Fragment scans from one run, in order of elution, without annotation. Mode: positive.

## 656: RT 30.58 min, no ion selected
Mz: [990.5000, 968.8000, 942.2000, 915.6000, 902.3000, 889.1000, 877.7000, 814.0000, 791.0000, 754.0000, 712.3000, 678.5000, 665.6000, 544.3000, 533.2000, 531.0000, 529.2000, 517.7000, 504.4000, 459.8000]
height: [99, 58, 58, 59, 58, 58, 76, 58, 100, 77, 59, 99, 75, 58, 92, 59, 80, 58, 58, 67]

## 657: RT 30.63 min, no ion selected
Mz: [992.9000, 971.0000, 957.7000, 944.4000, 864.7000, 814.5000, 811.6000, 803.0000, 794.4000, 736.5000, 732.4000, 717.8000, 644.5000, 618.5000, 574.1000, 559.8000, 530.7000, 514.3000, 506.7000, 405.0000]
height: [50, 50, 50, 49, 50, 54, 49, 49, 50, 50, 62, 59, 63, 69, 77, 50, 100, 62, 50, 49]

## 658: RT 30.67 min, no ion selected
Mz: [973.2000, 964.8000, 946.6000, 920.1000, 911.5000, 791.9000, 762.4000, 752.1000, 738.8000, 731.6000, 730.1000, 713.2000, 650.4000, 637.1000, 535.5000, 529.6000, 522.3000, 508.9000, 495.7000, 407.3000]
height: [64, 64, 64, 64, 64, 64, 74, 64, 64, 100, 64, 64, 64, 64, 64, 95, 64, 64, 64, 64]

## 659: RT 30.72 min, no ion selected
Mz: [997.4000, 970.9000, 909.1000, 869.3000, 842.7000, 829.4000, 820.8000, 761.9000, 754.8000, 741.0000, 687.9000, 617.7000, 590.8000, 586.3000, 551.0000, 511.1000, 493.8000, 489.2000, 462.5000, 414.0000]
height: [61, 60, 61, 61, 60, 60, 60, 100, 85, 61, 60, 76, 60, 60, 61, 60, 61, 61, 61, 60]

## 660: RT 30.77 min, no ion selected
Mz: [951.1000, 904.4000, 849.4000, 832.2000, 824.9000, 787.5000, 774.2000, 760.9000, 758.8000, 732.5000, 704.4000, 672.6000, 624.1000, 610.7000, 597.4000, 584.2000, 542.3000, 509.1000, 455.9000, 423.6000]
height: [59, 59, 59, 59, 64, 60, 59, 59, 90, 78, 100, 59, 59, 59, 60, 59, 96, 59, 59, 70]

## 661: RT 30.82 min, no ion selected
Mz: [984.3000, 957.7000, 944.5000, 935.8000, 917.9000, 904.6000, 869.4000, 829.5000, 772.5000, 747.0000, 714.6000, 706.0000, 701.0000, 639.5000, 626.2000, 537.9000, 524.6000, 450.4000, 422.9000, 409.6000]
height: [66, 66, 66, 65, 65, 66, 65, 65, 65, 100, 66, 65, 93, 65, 65, 66, 66, 83, 65, 65]

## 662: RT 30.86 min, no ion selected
Mz: [986.5000, 833.7000, 809.7000, 801.1000, 747.9000, 708.0000, 706.5000, 681.4000, 672.7000, 619.5000, 608.1000, 540.1000, 531.1000, 500.3000, 493.5000, 469.3000, 456.0000, 454.5000, 420.7000, 407.4000]
height: [52, 55, 52, 52, 76, 52, 100, 52, 52, 52, 91, 83, 52, 91, 75, 52, 52, 69, 52, 52]

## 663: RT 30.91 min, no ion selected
Mz: [971.0000, 895.8000, 882.6000, 873.9000, 869.3000, 794.2000, 780.9000, 719.1000, 705.7000, 688.7000, 657.2000, 643.9000, 633.5000, 630.6000, 604.0000, 564.1000, 542.2000, 529.0000, 515.7000, 502.4000]
height: [78, 77, 78, 77, 77, 78, 77, 77, 77, 77, 77, 77, 100, 77, 77, 77, 77, 77, 77, 77]

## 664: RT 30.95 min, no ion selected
Mz: [990.8000, 968.8000, 942.3000, 876.7000, 872.4000, 818.5000, 813.9000, 765.4000, 734.4000, 707.5000, 676.9000, 663.6000, 650.3000, 513.4000, 503.6000, 451.5000, 438.2000, 429.2000, 424.9000, 402.9000]
height: [68, 68, 68, 70, 100, 68, 68, 68, 88, 94, 68, 68, 68, 68, 88, 68, 68, 73, 68, 68]

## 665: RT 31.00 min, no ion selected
Mz: [993.0000, 918.0000, 904.6000, 891.4000, 865.2000, 730.4000, 723.2000, 706.1000, 692.5000, 612.9000, 576.8000, 573.7000, 564.3000, 551.0000, 524.4000, 462.6000, 449.3000, 436.0000, 432.4000, 409.4000]
height: [62, 62, 63, 62, 100, 68, 62, 62, 66, 62, 87, 77, 62, 62, 62, 62, 62, 62, 65, 62]

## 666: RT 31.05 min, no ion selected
Mz: [999.6000, 986.3000, 822.8000, 809.5000, 796.3000, 761.0000, 694.5000, 681.3000, 672.6000, 654.6000, 607.0000, 606.1000, 592.8000, 590.2000, 534.7000, 504.4000, 487.3000, 482.5000, 455.9000, 415.9000]
height: [62, 63, 62, 62, 62, 93, 62, 62, 62, 62, 100, 62, 62, 62, 68, 63, 62, 62, 62, 62]

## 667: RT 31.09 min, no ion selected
Mz: [970.9000, 931.0000, 855.3000, 842.7000, 829.4000, 801.5000, 795.1000, 792.7000, 764.1000, 749.7000, 741.0000, 687.8000, 623.4000, 599.6000, 573.0000, 564.4000, 556.6000, 537.8000, 444.7000, 404.9000]
height: [55, 55, 96, 56, 56, 95, 56, 91, 100, 56, 56, 55, 88, 55, 55, 56, 63, 55, 55, 55]

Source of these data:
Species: Homo sapiens
Study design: Human mammary epithelial stem-like cells were transfected to overexpress G6PD in the cytosol or on the peroxisomal membrane. Lipidomic profiles were compared to test whether peroxisomal membrane G6PD supports ether lipid synthesis.
Method: P184 scan
Strain: hMEC FL2
Material: mammary epithelial stem-like cells
Study: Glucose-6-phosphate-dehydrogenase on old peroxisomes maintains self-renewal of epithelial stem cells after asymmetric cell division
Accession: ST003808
